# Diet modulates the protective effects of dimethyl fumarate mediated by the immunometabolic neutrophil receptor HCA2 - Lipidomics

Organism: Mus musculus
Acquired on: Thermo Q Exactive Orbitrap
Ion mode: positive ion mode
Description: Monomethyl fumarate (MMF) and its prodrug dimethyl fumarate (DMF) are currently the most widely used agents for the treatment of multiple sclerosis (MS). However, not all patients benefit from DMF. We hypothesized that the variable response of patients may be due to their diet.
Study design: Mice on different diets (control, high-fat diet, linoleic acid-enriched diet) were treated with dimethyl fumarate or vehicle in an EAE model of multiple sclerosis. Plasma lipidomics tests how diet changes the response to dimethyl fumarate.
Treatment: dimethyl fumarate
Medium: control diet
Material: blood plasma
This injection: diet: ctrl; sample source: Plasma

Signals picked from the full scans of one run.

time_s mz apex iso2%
1388 950.952 5.7e5 -
1388 955.906 5.3e5 23
1388 1002.984 3.9e5 31
1388 1007.938 2.8e5 24
1390 1151.073 1.1e6 -
1390 1156.028 4.4e5 -
1392 1020.995 6.2e5 28
1392 1025.950 2.3e5 -
1394 1087.043 6.6e5 33
1394 1091.998 2.9e5 36
1396 1113.058 7.7e5 32
1396 1139.074 4.6e5 40
1396 1118.014 3.2e5 27
1396 1144.029 2.2e5 31
1397 1061.027 3.8e5 30
1403 1101.058 1.8e6 31
1404 1106.013 7.2e5 31
1406 1153.089 1.0e6 37
1406 1132.029 7.2e5 30
1406 1158.044 4.9e5 34
1407 1127.074 1.5e6 34
1407 1075.042 7.2e5 30
1407 905.760 3.9e5 -
1407 1079.998 3.0e5 34
1415 1115.073 2.6e5 30
1415 1141.089 2.4e5 37
1421 880.749 3.8e5 -
1421 906.764 2.3e5 -
1426 1129.089 5.3e5 33
1426 1134.045 2.3e5 32
1427 1155.105 4.7e5 36
1427 1181.120 2.2e5 37
1428 1103.073 2.7e5 34
1487 786.603 2.1e5 -
1520 695.575 8.6e5 -
1520 898.788 6.2e5 -
1520 872.772 6.1e5 -
1520 900.804 5.7e5 -
1520 875.791 5.4e5 -
1520 896.771 3.9e5 -
1520 903.744 3.6e5 -
1520 877.728 3.5e5 -
1520 901.728 2.7e5 -
1520 922.790 2.1e5 -
1523 1501.421 3.8e5 66
1553 1529.451 2.0e5 72
1556 1569.483 2.1e5 77
1591 695.575 5.2e5 14
1591 898.789 3.4e5 -
1591 872.772 3.4e5 -
1591 900.804 3.3e5 -
1591 903.744 2.0e5 -
1711 874.787 4.1e5 -
1711 900.804 3.3e5 -
1711 904.831 3.1e5 -
1711 898.789 2.4e5 -
1711 872.772 2.1e5 -
1741 902.817 8.0e5 -
1741 904.831 5.6e5 -
1741 876.801 5.3e5 -
1741 900.802 5.3e5 -
1741 874.786 4.7e5 -
1741 369.351 3.7e5 -
1741 926.818 3.3e5 -
1741 928.833 3.3e5 -
1741 898.788 3.0e5 -
1741 930.848 2.5e5 -
1741 495.905 2.4e5 -
1741 872.771 2.3e5 -
1741 690.619 2.3e5 -
1775 904.831 2.8e5 -
1775 900.803 2.3e5 -
1796 369.351 3.4e5 -
1796 874.787 2.8e5 -
1796 695.574 2.5e5 -
1796 900.804 2.2e5 -
1796 690.619 2.2e5 -
1864 874.786 3.7e5 -
1864 876.801 3.6e5 -
1864 900.803 2.6e5 -
1864 369.351 2.1e5 -
1954 874.785 4.5e5 -
1954 876.799 3.5e5 22
1954 900.802 3.0e5 -
1954 369.351 3.0e5 -
1954 898.786 2.7e5 -
1954 872.770 2.6e5 -
1954 879.740 2.2e5 -
2061 521.512 2.6e5 -
2073 874.785 2.1e5 -
2107 874.785 2.8e5 -
2142 549.543 2.1e5 -
2145 520.527 2.8e5 -
2145 664.678 2.0e5 -
2180 552.553 5.1e5 -
2180 524.522 4.5e5 -
2180 608.616 3.0e5 -
2180 465.467 2.1e5 -
2186 464.464 5.7e5 -
2188 636.647 2.4e5 -
2192 492.496 5.3e5 -
2194 580.584 3.6e5 -
2200 509.919 2.3e5 -
2201 495.904 3.5e5 -
2201 874.784 3.2e5 -
2201 876.799 3.0e5 -
2203 852.851 1.0e6 -
2203 988.826 1.0e6 -
2203 702.861 1.0e6 -
2203 256.299 1.0e6 -
2203 634.874 1.0e6 -
2203 920.839 9.9e5 -
2203 784.864 8.8e5 -
2203 716.877 8.7e5 -
2203 566.887 8.7e5 -
2203 1056.813 8.5e5 -
2203 770.848 8.4e5 -
2203 838.835 8.1e5 -
2203 648.889 8.0e5 -
2203 430.912 7.7e5 -
2203 580.902 7.7e5 -
2203 906.822 7.3e5 -
2203 498.899 7.3e5 -
2203 974.810 7.2e5 -
2203 1124.800 6.9e5 -
2203 512.915 6.9e5 -
2203 444.928 6.3e5 -
2203 1192.787 6.3e5 -
2203 1042.797 6.2e5 -
2203 866.868 5.6e5 -
2203 934.854 5.1e5 -
2203 1110.784 4.8e5 -
2203 1260.774 4.7e5 -
2203 1002.843 4.4e5 -
2203 1070.830 4.3e5 -
2203 730.892 3.8e5 -
2203 1138.818 3.7e5 -
2203 1328.761 3.5e5 -
2203 1178.772 3.1e5 -
2203 798.880 3.1e5 -
2203 1206.806 3.0e5 -
2203 947.823 2.8e5 -
2203 662.905 2.7e5 -
2203 594.918 2.7e5 -
2203 510.506 2.7e5 -
2203 1396.748 2.6e5 -
2203 458.943 2.5e5 -
2203 1342.778 2.5e5 -
2203 954.833 2.4e5 -
2203 1274.792 2.4e5 -
2203 886.845 2.3e5 -
2203 482.473 2.2e5 -
2203 1410.767 2.2e5 -
2203 1246.757 2.2e5 -
2203 1022.820 2.2e5 -
2203 879.836 2.1e5 -
2203 1015.813 2.0e5 -
2203 526.931 2.0e5 -
2208 411.093 2.2e5 -
